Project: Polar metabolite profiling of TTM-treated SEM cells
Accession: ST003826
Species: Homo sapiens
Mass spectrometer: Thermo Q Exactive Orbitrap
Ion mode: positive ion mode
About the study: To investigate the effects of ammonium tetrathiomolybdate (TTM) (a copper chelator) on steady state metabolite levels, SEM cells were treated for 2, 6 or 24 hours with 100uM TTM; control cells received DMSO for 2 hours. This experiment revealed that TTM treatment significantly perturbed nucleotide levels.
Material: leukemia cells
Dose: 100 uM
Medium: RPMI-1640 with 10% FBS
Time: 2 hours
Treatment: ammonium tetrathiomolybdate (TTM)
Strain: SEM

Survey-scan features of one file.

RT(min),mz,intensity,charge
12.29,524.126,8.4e4,-
12.31,208.046,5.6e5,-
12.33,470.116,8.3e4,-
12.37,375.104,2.1e5,-
12.39,306.094,1.8e5,-
12.39,338.072,1.6e5,-
12.39,347.060,1.3e5,-
12.39,328.076,9.8e4,-
12.39,417.066,8.9e4,-
12.39,536.167,8.7e4,-
12.39,445.060,8.4e4,-
12.41,341.219,1.0e5,-
12.41,389.072,8.3e4,-
12.44,343.028,1.7e5,-
12.44,422.094,1.7e5,-
12.44,440.105,1.3e5,-
12.46,167.082,4.9e5,-
12.46,241.119,2.6e5,-
12.46,243.966,9.1e4,-
12.48,369.250,2.0e5,-
12.48,395.094,1.1e5,-
12.48,179.036,8.8e4,-
12.50,189.160,2.1e5,-
12.50,424.104,1.8e5,1
12.50,210.101,1.3e5,-
12.50,354.067,1.2e5,-
12.50,243.098,1.1e5,-
12.52,376.050,1.8e5,-
12.54,188.176,3.8e5,-
12.54,170.093,1.5e5,-
12.54,988.590,1.1e5,-
12.58,356.062,9.3e4,-
12.60,331.028,1.6e5,-
12.60,397.090,1.0e5,-
12.60,128.144,1.0e5,-
12.62,309.046,1.9e5,-
12.62,184.109,1.1e5,-
12.62,988.770,8.9e4,-
12.62,712.221,8.7e4,-
12.62,319.125,8.4e4,-
12.64,341.049,2.2e5,-
12.64,336.057,1.5e5,-
12.64,399.125,1.1e5,-
12.66,545.984,2.5e5,-
12.66,345.044,9.8e4,-
12.66,563.979,8.6e4,-
12.68,988.887,1.0e5,-
12.72,525.003,2.9e5,1
12.72,152.057,9.8e4,-
12.74,364.125,2.0e5,-
12.74,373.039,1.4e5,-
12.76,988.707,1.2e5,-
12.76,456.100,1.1e5,-
12.76,933.725,1.1e5,-
12.82,384.115,1.8e5,-
12.82,371.094,1.5e5,-
12.82,133.098,1.4e5,-
12.82,415.049,9.2e4,-
12.82,284.061,9.2e4,-
12.82,307.125,9.1e4,-
12.84,339.057,3.2e5,-
12.84,278.088,3.2e5,-
12.84,405.011,1.0e5,-
12.84,116.144,9.4e4,-
12.86,333.044,1.6e5,-
12.86,249.072,1.4e5,-
12.88,377.034,8.6e4,-
12.88,213.001,8.3e4,-
12.90,356.120,1.0e5,-
12.92,328.088,9.1e4,-
12.96,160.076,1.0e5,-
12.98,115.087,1.0e5,-
13.00,448.365,1.3e5,-
13.00,256.046,8.3e4,-
13.04,207.125,8.9e4,-
13.05,161.129,3.9e5,-
13.07,230.122,1.9e5,-
13.11,144.102,1.8e5,-
13.11,276.994,1.2e5,-
13.11,300.033,9.4e4,-
13.15,286.249,1.0e5,-
13.17,988.590,1.0e5,-
13.19,156.085,2.1e5,-
13.19,324.093,2.0e5,-
13.19,279.035,1.3e5,-
13.23,301.017,1.5e5,-
13.25,356.083,2.0e5,-
13.31,714.729,8.4e4,-
13.33,289.140,6.4e5,1
13.33,309.046,1.2e5,-
13.37,331.028,1.7e5,-
13.37,372.056,8.3e4,-
13.41,255.098,1.1e5,-
13.43,714.645,8.4e4,-
13.45,392.120,1.4e5,-
13.49,252.138,1.1e5,-
13.51,227.103,9.5e5,1
13.51,257.114,4.1e5,1
13.51,219.098,2.1e5,-
13.55,714.728,1.1e5,-
13.59,380.131,5.8e5,1
13.59,286.056,3.1e5,-
13.59,555.148,1.5e5,-
13.59,441.137,9.3e4,-
13.61,665.130,7.1e5,1
13.61,276.072,4.3e5,1
13.61,366.042,3.6e5,1
13.61,212.056,2.5e5,-
13.61,425.141,1.5e5,-
13.63,194.045,2.7e5,-
13.63,258.061,2.5e5,-
13.63,373.161,1.7e5,-
13.67,287.124,1.8e5,-
13.68,216.106,2.3e5,-
13.70,246.182,2.6e5,-
13.72,317.110,9.4e4,-
13.80,236.103,1.7e5,-
13.82,206.093,1.7e5,-
13.82,84.081,9.3e4,-
13.84,130.087,7.1e5,-
13.84,154.124,1.8e5,-
13.84,317.062,1.7e5,-
13.84,129.103,1.1e5,-
13.84,230.114,9.0e4,-
13.84,136.100,8.4e4,-
13.84,90.095,8.2e4,-
13.92,176.092,2.9e5,-
13.94,266.114,1.3e5,-
14.06,189.088,1.7e5,-
14.08,128.071,9.3e4,-
14.16,275.124,3.8e5,-
14.18,246.117,2.3e5,-
14.24,381.079,9.4e4,-
14.26,203.103,1.2e5,-
14.39,175.111,5.0e5,-
14.39,305.135,3.4e5,-
14.39,243.098,3.0e5,-
14.39,304.030,2.5e5,-
14.39,175.109,1.8e5,-
14.39,185.119,1.4e5,-
14.39,213.088,1.3e5,-
14.39,127.098,1.3e5,-
14.39,367.095,1.2e5,-
14.39,273.109,8.4e4,-
14.41,184.130,2.6e5,-
14.41,219.083,1.8e5,-
14.43,176.117,9.6e5,-
14.43,197.101,5.2e5,1
14.43,138.106,1.9e5,-
14.43,122.085,1.2e5,-
14.43,326.012,9.6e4,-
14.45,184.124,9.7e5,-
14.45,130.098,5.3e5,-
14.45,70.065,1.7e5,-
14.45,167.104,1.4e5,-
14.45,198.150,1.3e5,-
14.45,260.125,8.9e4,-
14.47,158.093,8.1e5,1
14.47,116.071,4.4e5,-
14.47,157.109,1.2e5,-
14.47,386.208,1.0e5,-
14.49,175.127,4.3e5,-
14.49,185.136,1.4e5,-
14.49,253.097,1.2e5,-
14.51,175.126,3.4e5,-
14.51,175.130,1.8e5,-
14.51,207.110,1.7e5,-
14.51,175.132,1.0e5,-
14.51,187.132,8.7e4,-
14.55,202.181,6.5e5,-
14.55,185.119,1.6e5,-
14.55,421.336,1.3e5,-
14.55,100.076,1.2e5,-
14.55,185.135,1.0e5,-
14.55,132.102,9.9e4,-
14.57,175.113,3.0e5,-
14.83,183.077,1.5e5,-
14.91,189.135,2.0e5,-
14.97,272.144,9.0e4,-
15.22,179.036,1.5e5,-
15.44,205.082,1.4e5,-
15.58,96.045,1.4e5,-
15.58,190.050,1.3e5,-
15.60,114.068,1.0e5,-
15.62,128.954,5.2e5,-
15.62,311.270,8.8e4,-
15.62,150.027,8.5e4,-
15.66,236.165,8.4e4,-
15.76,201.088,7.6e5,-
15.76,219.098,6.9e5,-
15.76,111.056,6.6e5,-
15.76,177.088,6.3e5,-
15.76,104.107,5.5e5,-
15.76,189.088,5.4e5,-
15.76,130.050,5.2e5,-
15.76,117.066,4.3e5,-
15.76,203.103,4.0e5,-
15.76,129.066,3.7e5,-
15.76,167.082,3.5e5,-
15.76,199.108,3.4e5,-
